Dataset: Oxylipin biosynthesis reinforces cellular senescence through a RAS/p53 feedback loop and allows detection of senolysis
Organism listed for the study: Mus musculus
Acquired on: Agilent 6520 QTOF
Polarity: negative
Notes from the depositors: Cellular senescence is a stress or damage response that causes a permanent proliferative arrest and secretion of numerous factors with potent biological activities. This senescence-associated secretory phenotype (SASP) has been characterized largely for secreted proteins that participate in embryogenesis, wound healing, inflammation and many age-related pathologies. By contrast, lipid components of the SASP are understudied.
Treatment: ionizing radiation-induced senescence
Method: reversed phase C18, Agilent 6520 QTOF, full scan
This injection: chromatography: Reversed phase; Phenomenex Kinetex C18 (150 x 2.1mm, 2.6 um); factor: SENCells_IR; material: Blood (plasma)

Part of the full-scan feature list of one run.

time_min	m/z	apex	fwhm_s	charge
30.08	118.058	1.1e3	34	-
30.10	867.602	1.6e3	14	-
30.10	579.512	1.5e3	22	-
30.10	892.595	1.1e3	15	-
30.10	194.989	1.0e3	28	-
30.10	772.651	9.9e2	12	-
30.12	185.186	1.9e3	9	-
30.12	241.144	1.7e3	6	-
30.12	839.585	1.4e3	9	-
30.12	693.585	1.2e3	8	-
30.12	101.021	9.8e2	7	-
30.12	556.004	8.4e2	9	-
30.13	195.140	2.1e3	7	-
30.13	157.086	2.1e3	11	-
30.13	137.094	2.0e3	23	-
30.13	705.543	1.6e3	10	-
30.13	702.548	1.5e3	24	-
30.13	937.108	9.0e2	62	-
30.13	714.056	8.1e2	42	-
30.13	139.039	7.9e2	14	-
30.15	704.595	2.1e3	55	-
30.15	754.342	2.0e3	52	-
30.15	844.589	1.6e3	11	-
30.15	723.545	1.2e3	9	-
30.15	848.689	1.2e3	8	-
30.15	846.563	1.0e3	25	-
30.15	876.144	9.6e2	19	-
30.17	181.121	1.5e3	21	-
30.17	197.113	1.2e3	9	-
30.17	645.574	9.6e2	11	-
30.17	861.748	9.3e2	8	-
30.17	135.080	9.0e2	19	-
30.17	763.682	8.6e2	20	-
30.18	1122.009	9.8e2	7	-
30.18	703.584	9.1e2	11	-
30.18	815.545	9.1e2	8	-
30.18	125.024	8.5e2	39	-
30.20	1036.992	1.8e3	16	-
30.20	321.175	1.6e3	71	-
30.20	748.388	1.5e3	30	-
30.20	1052.257	1.4e3	27	-
30.20	724.542	1.4e3	18	-
30.20	514.894	9.5e2	29	-
30.20	770.864	9.4e2	28	-
30.22	577.513	2.0e3	30	-
30.22	793.562	1.8e3	19	-
30.22	279.093	9.5e2	9	-
30.22	777.669	9.3e2	9	-
30.22	169.157	8.8e2	11	-
30.24	330.290	1.6e3	52	-
30.24	109.029	1.0e3	58	-
30.24	409.315	1.0e3	9	-
30.24	621.520	9.3e2	11	-
30.25	739.357	1.9e3	33	-
30.25	721.532	1.5e3	8	-
30.25	293.174	1.5e3	15	-
30.25	273.135	1.4e3	18	-
30.25	708.504	1.4e3	12	-
30.25	889.584	1.2e3	14	-
30.25	891.728	1.1e3	8	-
30.25	1105.225	1.1e3	30	-
30.25	187.062	1.1e3	6	-
30.25	835.675	9.1e2	9	-
30.25	800.557	8.9e2	7	-
30.25	741.560	8.0e2	15	-
30.27	99.009	1.8e3	85	-
30.27	143.035	1.7e3	77	-
30.27	814.546	1.5e3	52	-
30.27	185.084	1.3e3	10	-
30.27	693.596	1.1e3	15	-
30.29	123.081	1.8e3	303	-
30.29	89.029	1.4e3	17	-
30.29	549.511	1.2e3	13	-
30.29	183.067	1.2e3	9	-
30.29	770.555	9.6e2	30	-
30.29	179.140	9.5e2	22	-
30.29	578.520	8.8e2	21	-
30.29	714.611	8.6e2	12	-
30.29	732.548	8.4e2	9	-
30.30	905.663	1.6e3	6	-
30.30	753.339	1.5e3	18	-
30.30	818.580	1.5e3	9	-
30.30	807.638	1.3e3	22	-
30.30	723.537	1.1e3	9	-
30.30	753.569	1.1e3	5	-
30.30	194.988	1.0e3	31	-
30.30	892.597	1.0e3	9	-
30.30	909.662	1.0e3	12	-
30.30	595.502	9.4e2	9	-
30.32	84.012	1.5e3	48	-
30.32	465.423	1.1e3	4	-
30.32	225.026	8.7e2	20	-
30.34	705.539	1.8e3	15	-
30.34	167.071	1.5e3	44	-
30.34	224.029	1.3e3	9	-
30.34	93.032	9.6e2	21	-
30.35	847.653	1.7e3	11	-
30.35	533.390	1.7e3	37	-
30.35	693.576	1.5e3	9	-
30.35	709.545	1.5e3	15	-
